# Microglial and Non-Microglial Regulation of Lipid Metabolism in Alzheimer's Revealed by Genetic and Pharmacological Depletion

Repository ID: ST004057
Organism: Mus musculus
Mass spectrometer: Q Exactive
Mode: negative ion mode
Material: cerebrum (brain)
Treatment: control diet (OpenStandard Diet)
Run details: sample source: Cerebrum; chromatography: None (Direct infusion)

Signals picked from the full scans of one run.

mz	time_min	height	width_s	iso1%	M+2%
734.469	3.77	4.2e4	35	-	-
678.402	3.77	4.0e4	17	35	-
732.479	3.77	3.5e4	7	-	-
861.231	3.77	3.3e4	18	64	-
722.468	3.77	3.3e4	8	-	-
785.550	3.77	3.3e4	8	-	-
695.462	3.77	3.2e4	20	66	-
913.527	3.77	3.1e4	9	-	-
596.469	3.77	2.9e4	24	-	-
758.495	3.77	2.9e4	12	-	-
834.526	3.78	8.9e6	24	52	16
885.546	3.78	3.0e6	19	55	16
788.542	3.78	2.0e6	33	-	-
888.620	3.78	7.0e5	17	-	-
883.531	3.78	6.4e5	33	44	-
838.557	3.78	4.8e5	19	53	-
787.530	3.78	3.0e5	33	-	-
708.435	3.78	2.6e5	29	43	-
832.511	3.78	2.3e5	17	-	-
882.526	3.78	2.2e5	19	-	-
748.474	3.78	1.8e5	16	-	-
816.573	3.78	1.4e5	30	-	-
918.832	3.78	1.4e5	42	-	-
738.498	3.78	1.4e5	27	-	-
745.483	3.78	1.3e5	19	-	-
863.562	3.78	1.2e5	20	47	-
909.547	3.78	1.0e5	16	-	-
992.921	3.78	9.8e4	58	-	-
892.928	3.78	8.9e4	31	-	-
825.545	3.78	8.0e4	33	-	-
820.510	3.78	7.4e4	33	55	-
772.986	3.78	6.9e4	16	-	-
723.476	3.78	6.9e4	27	-	-
695.476	3.78	6.9e4	17	-	-
769.500	3.78	6.3e4	31	-	-
728.009	3.78	6.2e4	33	-	-
866.501	3.78	5.9e4	17	-	-
842.931	3.78	4.9e4	29	-	-
718.464	3.78	4.8e4	12	-	-
809.515	3.78	4.8e4	19	-	-
868.948	3.78	4.8e4	37	-	-
710.468	3.78	4.7e4	5	64	-
784.484	3.78	4.6e4	13	-	-
724.498	3.78	4.4e4	14	-	-
821.854	3.78	4.4e4	9	-	-
943.538	3.78	4.4e4	6	-	-
805.519	3.78	4.3e4	5	-	-
887.607	3.78	4.1e4	16	-	-
786.563	3.78	3.9e4	4	-	-
830.532	3.78	3.8e4	10	-	-
557.308	3.78	3.8e4	6	-	-
711.435	3.78	3.7e4	23	-	-
800.542	3.78	3.6e4	14	49	-
576.953	3.78	3.4e4	4	-	-
740.008	3.78	3.4e4	12	-	-
624.278	3.78	3.3e4	4	-	-
861.942	3.78	3.3e4	29	-	-
971.940	3.78	3.1e4	3	-	-
954.838	3.79	3.0e4	5	-	-
836.941	3.80	8.0e4	41	-	-
802.557	3.80	4.5e4	23	-	-
760.946	3.81	1.2e5	41	-	-
772.484	3.81	7.4e4	29	-	-
815.561	3.81	4.4e4	5	-	-
752.846	3.81	3.5e4	13	-	-
838.539	3.82	3.5e4	6	-	-
759.978	3.86	4.7e4	30	-	-
764.521	3.86	3.9e4	4	-	-
844.605	3.86	3.5e4	4	-	-
876.584	3.86	3.4e4	4	-	-
937.938	3.86	3.3e4	4	-	-
892.530	3.86	3.2e4	3	-	-
758.386	3.86	3.0e4	8	-	-
853.843	3.87	5.6e4	4	-	-
809.551	3.87	4.1e4	4	-	-
910.936	3.87	4.1e4	13	-	-
834.568	3.87	4.1e4	8	-	-
948.838	3.87	4.0e4	4	-	-
988.841	3.87	3.7e4	24	-	-
712.986	3.87	2.9e4	14	-	-
850.548	3.87	2.9e4	7	-	-
737.491	3.88	1.4e5	34	-	-
760.985	3.88	8.6e4	4	144	-
982.840	3.92	1.9e5	5	15	-
726.499	3.92	8.8e4	5	-	-
572.306	3.93	1.4e6	5	29	6
778.512	3.93	9.5e5	6	45	10
789.545	3.93	8.4e5	4	23	-
693.468	3.93	7.6e5	6	40	-
786.526	3.93	6.3e5	4	-	-
680.438	3.93	6.2e5	5	-	-
726.369	3.93	4.6e5	5	43	10
628.369	3.93	4.5e5	5	37	9
591.401	3.93	4.0e5	42	34	-
602.317	3.93	3.8e5	4	-	-
858.518	3.93	2.8e5	4	35	-
811.530	3.93	2.7e5	4	31	-
756.380	3.93	2.4e5	5	44	-
848.541	3.93	2.3e5	4	-	-
953.837	3.93	2.2e5	40	-	-
658.380	3.93	2.2e5	5	-	-
701.510	3.93	2.0e5	5	-	-
887.845	3.93	1.7e5	80	-	-
824.542	3.93	1.6e5	4	-	-
749.492	3.93	1.6e5	4	-	-
736.483	3.93	1.4e5	5	-	-
936.935	3.93	1.4e5	10	-	-
890.635	3.93	1.3e5	4	-	-
916.849	3.93	1.3e5	5	-	-
724.483	3.93	1.2e5	4	86	-
833.515	3.93	1.2e5	5	-	-
761.993	3.93	1.2e5	5	33	-
888.555	3.93	1.1e5	4	-	-
761.514	3.93	1.1e5	6	-	-
723.494	3.93	1.1e5	5	-	-
865.499	3.93	1.0e5	6	-	-
747.477	3.93	1.0e5	20	-	-
960.933	3.93	1.0e5	8	-	-
827.455	3.93	9.9e4	4	-	-
832.547	3.93	9.8e4	5	-	-
881.515	3.93	9.7e4	6	-	-
921.847	3.93	9.5e4	8	-	-
751.001	3.93	9.3e4	4	21	-
748.518	3.93	9.0e4	5	-	-
797.531	3.93	8.1e4	6	58	17
862.605	3.93	7.8e4	4	-	-
688.390	3.93	7.6e4	3	-	-
879.498	3.93	7.5e4	4	-	-
974.828	3.93	7.3e4	6	-	-
840.562	3.93	7.1e4	4	-	-
784.547	3.93	7.1e4	28	-	-
771.392	3.93	6.9e4	4	-	-
860.589	3.93	6.5e4	4	-	-
810.943	3.93	6.5e4	37	-	-
663.422	3.93	6.4e4	6	-	-
773.993	3.93	6.4e4	6	-	-
750.542	3.93	6.1e4	4	-	-
703.402	3.93	6.1e4	4	-	-
650.401	3.93	5.9e4	5	-	-
723.476	3.93	5.8e4	4	-	-
834.580	3.93	5.3e4	4	-	-
784.985	3.93	4.8e4	6	64	-
807.498	3.93	4.0e4	8	-	-
768.954	3.93	3.9e4	6	-	-
904.946	3.93	3.8e4	5	-	-
749.477	3.93	3.7e4	5	62	-
770.503	3.93	3.7e4	4	-	-
927.934	3.93	3.7e4	4	-	-
888.479	3.93	3.5e4	4	-	-
854.495	3.93	3.5e4	4	-	-
557.333	3.93	3.3e4	4	-	-
782.495	3.93	3.2e4	6	-	-
553.278	3.93	3.1e4	4	-	-
581.513	3.93	2.9e4	5	-	-
943.538	3.95	3.6e4	4	-	-
